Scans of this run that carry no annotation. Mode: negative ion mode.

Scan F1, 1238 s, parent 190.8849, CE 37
{"peaks": [[190.8847, 100], [174.8897, 37], [116.0647, 3], [93.1067, 3], [71.0965, 3]]}

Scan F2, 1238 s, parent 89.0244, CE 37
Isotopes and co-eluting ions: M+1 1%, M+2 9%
{"peaks": [[89.0244, 100], [72.5783, 9], [72.0897, 13]]}

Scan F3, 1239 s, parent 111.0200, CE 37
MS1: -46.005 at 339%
{"peaks": [[111.0201, 100], [71.5287, 81], [71.5252, 92], [64.0190, 54], [59.4275, 44], [57.2982, 46]]}

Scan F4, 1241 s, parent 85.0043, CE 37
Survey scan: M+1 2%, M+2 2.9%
{"peaks": [[85.0044, 100], [71.4888, 2], [71.4850, 2], [57.9932, 7]]}

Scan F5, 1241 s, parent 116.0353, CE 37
{"peaks": [[89.0147, 100], [59.3300, 9], [58.6877, 9]]}

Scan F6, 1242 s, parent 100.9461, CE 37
{"peaks": [[100.9460, 100], [84.9511, 3]]}

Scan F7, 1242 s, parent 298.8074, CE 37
{"peaks": [[231.3701, 16], [160.4203, 17], [134.2913, 17], [126.9051, 100], [122.6435, 21], [116.0159, 18], [114.8118, 17], [103.1490, 22], [73.8131, 17], [70.7642, 21], [60.8202, 17], [60.7366, 17], [54.4545, 15]]}

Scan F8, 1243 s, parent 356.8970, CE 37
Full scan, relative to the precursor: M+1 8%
{"peaks": [[341.1717, 4], [126.9052, 100], [117.1767, 4], [58.2234, 4], [57.8182, 4], [50.9984, 4]]}

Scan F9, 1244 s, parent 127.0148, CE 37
{"peaks": [[127.0491, 1], [126.9051, 100]]}

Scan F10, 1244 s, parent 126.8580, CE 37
{"peaks": [[127.0494, 1], [126.9049, 100]]}

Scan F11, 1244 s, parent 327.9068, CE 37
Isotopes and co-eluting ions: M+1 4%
{"peaks": [[126.9052, 100]]}

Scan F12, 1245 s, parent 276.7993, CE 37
{"peaks": [[276.7993, 73], [126.9050, 100]]}

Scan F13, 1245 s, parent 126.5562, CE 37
{"peaks": [[127.0490, 1], [126.9050, 100]]}

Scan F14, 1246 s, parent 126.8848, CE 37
{"peaks": [[126.9051, 100]]}

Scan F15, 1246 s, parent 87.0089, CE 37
{"peaks": [[75.0443, 100], [69.1296, 91], [55.9291, 94]]}

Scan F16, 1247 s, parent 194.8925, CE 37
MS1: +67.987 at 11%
{"peaks": [[194.8929, 4], [126.9051, 100]]}

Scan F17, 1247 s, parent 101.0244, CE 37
{"peaks": [[84.9512, 100]]}

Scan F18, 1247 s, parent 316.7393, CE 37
{"peaks": [[316.7400, 100], [230.2920, 3], [126.9050, 16], [112.9858, 76]]}

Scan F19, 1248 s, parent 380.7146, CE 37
{"peaks": [[380.7146, 11], [126.9049, 100]]}

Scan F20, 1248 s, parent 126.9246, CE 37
{"peaks": [[126.9050, 100]]}

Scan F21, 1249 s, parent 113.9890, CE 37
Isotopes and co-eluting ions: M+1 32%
{"peaks": [[112.4625, 86], [108.3064, 84], [98.4751, 77], [95.1103, 86], [92.4660, 74], [70.2834, 100]]}

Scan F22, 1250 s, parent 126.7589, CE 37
{"peaks": [[126.9050, 100]]}

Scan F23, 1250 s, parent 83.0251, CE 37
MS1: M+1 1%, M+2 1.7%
{"peaks": [[83.0251, 100], [76.0627, 2], [73.3782, 2], [66.1996, 3], [61.0041, 3]]}

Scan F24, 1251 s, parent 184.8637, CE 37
{"peaks": [[184.8635, 36], [126.9050, 100], [72.4893, 3]]}

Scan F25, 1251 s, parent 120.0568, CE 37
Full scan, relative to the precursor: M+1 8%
{"peaks": [[120.0564, 100], [105.0331, 11], [103.1039, 8]]}

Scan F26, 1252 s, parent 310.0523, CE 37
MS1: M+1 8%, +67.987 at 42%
{"peaks": [[230.9171, 41], [174.0776, 80], [170.0437, 75], [151.8442, 41], [143.0919, 44], [141.1285, 46], [108.1414, 41], [102.0560, 100], [55.9477, 51]]}

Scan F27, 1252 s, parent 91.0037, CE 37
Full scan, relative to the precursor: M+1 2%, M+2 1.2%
{"peaks": [[72.3023, 18], [71.1001, 40], [71.0961, 100], [70.6737, 20], [54.8801, 17]]}

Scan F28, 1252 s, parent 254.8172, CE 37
{"peaks": [[254.8147, 4], [246.7583, 3], [126.9050, 100], [70.0498, 2]]}

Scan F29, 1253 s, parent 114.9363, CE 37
{"peaks": [[114.9360, 100], [72.8968, 8], [56.9768, 5], [53.9228, 6]]}

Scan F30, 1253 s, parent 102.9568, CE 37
{"peaks": [[89.9634, 3], [85.9563, 4], [59.0137, 100]]}

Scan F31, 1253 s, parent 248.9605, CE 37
{"peaks": [[126.9052, 10], [112.9856, 3], [98.9491, 100]]}

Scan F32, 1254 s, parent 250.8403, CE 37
{"peaks": [[250.8400, 15], [126.9051, 11], [100.9460, 100]]}

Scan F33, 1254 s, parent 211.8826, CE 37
{"peaks": [[211.8826, 12], [126.9050, 100], [119.8025, 2], [72.3706, 4], [67.6347, 2], [64.8967, 2], [59.5301, 2], [56.4631, 2]]}

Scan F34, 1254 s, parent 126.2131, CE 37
{"peaks": [[126.2159, 100], [90.6100, 33], [67.1863, 29]]}

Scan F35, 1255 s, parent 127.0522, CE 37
{"peaks": [[127.0512, 1], [126.9050, 100]]}

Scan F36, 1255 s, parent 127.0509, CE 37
{"peaks": [[126.9051, 100]]}

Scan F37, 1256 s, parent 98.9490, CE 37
{"peaks": [[98.9490, 100], [82.9541, 5]]}

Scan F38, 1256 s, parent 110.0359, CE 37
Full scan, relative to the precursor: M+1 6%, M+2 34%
{"peaks": [[102.8849, 88], [80.2025, 100], [61.9284, 100]]}

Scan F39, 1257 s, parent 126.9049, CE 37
{"peaks": [[126.9051, 100]]}

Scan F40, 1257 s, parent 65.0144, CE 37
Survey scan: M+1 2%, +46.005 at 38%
{"peaks": [[65.0145, 100], [64.0066, 5]]}

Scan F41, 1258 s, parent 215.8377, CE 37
{"peaks": [[215.8378, 100], [126.9052, 56], [71.0844, 4], [64.8857, 4]]}

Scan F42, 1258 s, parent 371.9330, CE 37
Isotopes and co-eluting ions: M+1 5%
{"peaks": [[126.9051, 100]]}

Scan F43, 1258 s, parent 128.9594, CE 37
{"peaks": [[105.3609, 58], [85.8621, 59], [85.0298, 65], [75.8159, 60], [73.3103, 62], [72.3459, 69], [72.3426, 100], [63.2029, 63]]}

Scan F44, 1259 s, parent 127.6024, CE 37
{"peaks": [[116.5112, 100], [80.6777, 84], [58.5019, 90]]}

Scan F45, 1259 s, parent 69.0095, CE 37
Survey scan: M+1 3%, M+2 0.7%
{"peaks": [[69.0095, 100], [62.2108, 3], [57.3856, 3]]}

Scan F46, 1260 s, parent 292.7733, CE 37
{"peaks": [[292.7734, 38], [126.9051, 100]]}

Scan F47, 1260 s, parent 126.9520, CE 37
{"peaks": [[127.0514, 1], [126.9051, 100]]}

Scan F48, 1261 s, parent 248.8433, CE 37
{"peaks": [[248.8432, 17], [126.9051, 11], [112.9858, 5], [98.9491, 100]]}

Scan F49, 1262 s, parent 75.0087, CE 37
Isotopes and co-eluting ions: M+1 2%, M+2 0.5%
{"peaks": [[75.0088, 100], [72.9931, 8]]}

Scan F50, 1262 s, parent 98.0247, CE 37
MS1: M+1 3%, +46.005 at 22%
{"peaks": [[86.3447, 55], [77.9751, 100], [73.9896, 50], [64.5231, 51], [52.4810, 51]]}

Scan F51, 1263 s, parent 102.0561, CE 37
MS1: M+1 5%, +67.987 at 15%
{"peaks": [[102.0561, 66], [97.2302, 21], [91.0824, 17], [85.1726, 16], [82.2934, 18], [71.1670, 100], [68.2477, 15], [66.3771, 15]]}

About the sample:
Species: Mus musculus
Mass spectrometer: Thermo Q Exactive Plus Orbitrap
Preparation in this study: Hepatocytes extracted on dry ice with 80:20 methanol:water, dried, reconstituted in acetonitrile:methanol:water; mixed mode HILICpak VT50 2D column, Q Exactive Plus, negative ESI, full MS 65-975 m/z.
Treatment: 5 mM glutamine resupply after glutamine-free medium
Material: primary hepatocytes
Time: 60 min after glutamine
Genotype: GLS2 knockout
Sample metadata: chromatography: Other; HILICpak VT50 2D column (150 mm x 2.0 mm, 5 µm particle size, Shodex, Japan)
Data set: GLS2KO vs WT mouse hepatocytes
Repository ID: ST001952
